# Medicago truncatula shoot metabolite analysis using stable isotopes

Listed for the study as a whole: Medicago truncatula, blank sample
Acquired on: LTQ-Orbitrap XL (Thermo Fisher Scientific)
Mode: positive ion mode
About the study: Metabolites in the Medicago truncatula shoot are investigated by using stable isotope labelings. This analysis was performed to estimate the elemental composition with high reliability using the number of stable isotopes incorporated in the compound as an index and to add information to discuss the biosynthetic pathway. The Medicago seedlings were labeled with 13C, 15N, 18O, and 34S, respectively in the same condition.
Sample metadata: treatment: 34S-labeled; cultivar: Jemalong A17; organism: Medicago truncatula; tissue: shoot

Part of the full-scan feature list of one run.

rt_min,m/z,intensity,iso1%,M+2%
16.81,230.139,1.1e5,-,-
16.84,399.090,1.7e5,-,-
16.84,372.129,1.3e5,-,-
16.87,307.169,4.8e5,12,81
16.87,347.074,3.3e5,12,-
16.87,403.056,1.9e5,33,-
16.87,315.142,1.8e5,-,-
16.87,218.139,1.6e5,-,-
16.87,335.710,1.1e5,-,-
16.87,384.150,1.0e5,-,-
16.90,127.039,5.9e5,6,-
16.90,273.097,4.7e5,12,-
16.90,354.176,4.7e5,17,-
16.90,482.147,4.1e5,37,-
16.90,183.041,3.8e5,14,-
16.90,617.229,3.5e5,-,-
16.90,655.176,3.1e5,28,-
16.90,393.071,2.4e5,13,-
16.90,347.065,2.3e5,-,-
16.90,557.172,2.1e5,-,-
16.90,249.061,2.0e5,-,-
16.90,539.161,1.9e5,-,-
16.90,397.171,1.6e5,22,-
16.90,338.217,1.4e5,-,-
16.90,414.197,1.4e5,19,-
16.90,282.097,1.4e5,-,-
16.90,661.193,1.3e5,27,-
16.90,419.153,1.3e5,18,-
16.90,353.082,1.2e5,-,-
16.90,479.104,1.2e5,-,-
16.90,379.082,1.1e5,-,-
16.90,335.072,1.0e5,-,-
16.90,379.160,1.0e5,-,-
16.93,493.155,1.8e5,-,-
16.93,268.082,1.6e5,-,-
16.96,267.134,1.1e5,-,-
16.99,247.092,3.1e5,12,-
16.99,223.133,1.9e5,16,-
16.99,385.186,1.0e5,-,-
17.03,422.239,2.0e5,18,-
17.03,151.112,1.0e5,-,-
17.03,371.168,9.9e4,-,-
17.06,509.188,5.2e5,21,-
17.06,361.111,3.8e5,12,-
17.06,387.202,1.8e5,20,-
17.06,318.155,1.7e5,-,-
17.06,427.194,1.4e5,-,-
17.06,303.108,1.3e5,-,-
17.06,339.129,1.3e5,-,-
17.06,321.118,1.3e5,-,-
17.06,407.228,1.2e5,-,-
17.06,429.210,1.1e5,-,-
17.06,424.254,1.1e5,-,-
17.17,158.003,2.5e5,-,-
17.17,428.165,2.2e5,-,-
17.17,484.155,1.7e5,-,-
17.17,426.170,1.6e5,-,-
17.17,482.159,1.3e5,-,-
17.19,302.124,2.5e5,-,-
17.19,386.202,1.8e5,-,-
17.19,367.113,1.5e5,-,-
17.22,281.113,1.3e5,-,-
17.22,295.165,1.1e5,-,-
17.24,573.266,3.8e5,34,-
17.24,506.214,2.4e5,-,-
17.24,697.272,1.3e5,36,-
17.24,638.220,1.2e5,-,-
17.24,543.219,1.1e5,22,-
17.27,206.095,7.0e5,12,-
17.27,159.092,3.7e5,8,-
17.27,144.081,3.6e5,-,-
17.27,289.050,3.1e5,12,-
17.27,447.134,2.5e5,18,-
17.27,132.081,2.3e5,-,-
17.27,439.172,2.2e5,28,-
17.27,651.225,2.0e5,38,-
17.27,595.375,2.0e5,29,-
17.27,224.071,1.7e5,-,-
17.27,237.087,1.7e5,-,-
17.27,609.302,1.6e5,36,-
17.27,118.065,1.4e5,-,-
17.27,227.079,1.2e5,-,-
17.27,587.245,1.1e5,-,-
17.29,567.256,2.8e5,35,-
17.29,170.060,1.1e5,-,-
17.32,623.209,2.6e5,32,-
17.32,185.117,2.1e5,15,-
17.32,304.113,1.6e5,-,-
17.32,571.250,1.3e5,-,-
17.34,202.068,4.8e5,21,-
17.34,279.145,3.6e5,16,-
17.34,167.107,2.8e5,-,-
17.34,593.198,2.7e5,31,-
17.34,419.153,2.4e5,-,-
17.34,203.128,2.2e5,-,-
17.34,347.170,1.9e5,-,-
17.34,365.181,1.8e5,-,-
17.34,222.581,1.7e5,-,-
17.34,449.134,1.0e5,-,-
17.37,379.160,2.9e5,15,-
17.37,414.197,2.5e5,-,-
17.37,397.171,2.4e5,19,-
17.37,420.259,2.3e5,-,-
17.37,135.102,2.2e5,-,-
17.37,436.145,1.8e5,-,-
17.37,441.101,1.4e5,-,-
17.37,428.165,1.4e5,-,-
17.37,426.170,1.3e5,-,-
17.40,411.090,1.9e5,-,-
17.40,353.087,1.1e5,-,-
17.43,406.135,4.4e5,17,-
17.46,353.134,5.7e5,21,-
17.46,349.186,1.7e5,-,-
17.46,375.116,1.4e5,22,-
17.46,336.108,1.3e5,18,-
17.46,613.177,1.2e5,28,-
17.46,376.179,1.1e5,-,-
17.46,335.124,1.1e5,-,-
17.49,132.004,1.6e5,-,-
17.49,184.003,1.4e5,-,-
17.52,281.113,3.8e5,12,-
17.52,300.202,3.4e5,10,-
17.52,283.175,1.4e5,-,-
17.52,305.157,1.3e5,-,-
17.52,328.233,1.3e5,-,-
17.56,303.203,6.2e5,16,-
17.56,406.171,3.1e5,-,-
17.56,391.148,1.8e5,-,-
17.56,394.134,1.3e5,-,-
17.59,204.087,5.1e5,9,-
17.59,321.118,2.6e5,12,-
17.59,356.155,2.0e5,-,-
17.59,340.160,1.9e5,-,-
17.59,158.081,1.2e5,-,-
17.59,361.111,1.1e5,-,-
17.59,351.105,1.1e5,-,-
17.59,345.116,1.1e5,-,-
17.59,167.070,1.0e5,-,-
17.62,196.060,2.8e5,-,-
17.62,424.254,2.3e5,-,-
17.62,316.212,2.1e5,-,-
17.62,429.210,1.7e5,-,-
17.62,209.154,1.7e5,-,-
17.62,404.119,1.3e5,-,-
17.62,421.134,1.3e5,-,-
17.62,386.108,1.2e5,-,-
17.62,503.260,1.1e5,18,-
17.66,421.145,3.3e5,18,-
17.66,375.092,2.4e5,-,-
17.66,410.202,1.9e5,-,-
17.66,426.101,1.8e5,-,-
17.66,403.196,1.1e5,-,-
17.70,509.188,6.1e5,26,-
17.70,242.066,5.6e5,10,-
17.70,264.048,1.2e5,-,-
17.73,436.342,2.2e5,29,-
17.73,349.186,1.8e5,19,-
17.73,368.228,1.6e5,19,-
17.73,373.183,1.5e5,14,-
17.73,371.168,1.4e5,19,-
17.73,337.140,1.3e5,-,-
17.73,153.127,1.1e5,-,-
17.73,329.148,1.1e5,-,-
17.76,331.100,3.6e5,-,-
17.76,194.549,1.7e5,-,-
17.76,231.050,1.1e5,-,-
17.80,553.114,1.5e5,-,-
17.80,392.119,1.5e5,-,-
17.80,552.947,1.4e5,86,-
17.80,663.536,1.4e5,-,-
17.83,455.116,6.8e5,21,-
17.83,399.176,6.8e5,19,2
17.83,214.107,4.0e5,-,-
17.83,127.039,2.0e5,-,-
17.83,421.158,1.3e5,-,-
17.83,236.044,1.1e5,-,-
17.83,663.336,1.1e5,-,-
17.87,347.131,4.1e5,13,-
17.87,163.097,3.4e5,-,-
17.87,325.149,3.0e5,-,-
17.87,478.192,2.5e5,22,-
17.87,256.557,1.2e5,-,-
17.87,265.155,1.2e5,-,-
17.87,117.091,1.0e5,-,-
17.90,382.207,3.0e5,16,-
17.90,387.163,2.7e5,17,-
17.90,398.202,2.6e5,21,-
17.90,202.565,1.5e5,-,-
17.90,203.128,1.2e5,-,-
17.94,695.883,4.4e5,77,-
17.94,234.134,2.6e5,-,-
17.94,484.155,1.8e5,-,-
17.94,482.159,1.5e5,-,-
17.98,367.160,2.9e5,17,-
17.98,411.199,2.2e5,-,-
17.98,175.148,2.0e5,-,-
17.98,406.244,1.8e5,-,-
17.98,353.196,1.4e5,-,-
18.01,403.196,5.9e5,20,-
18.01,516.198,1.7e5,27,-
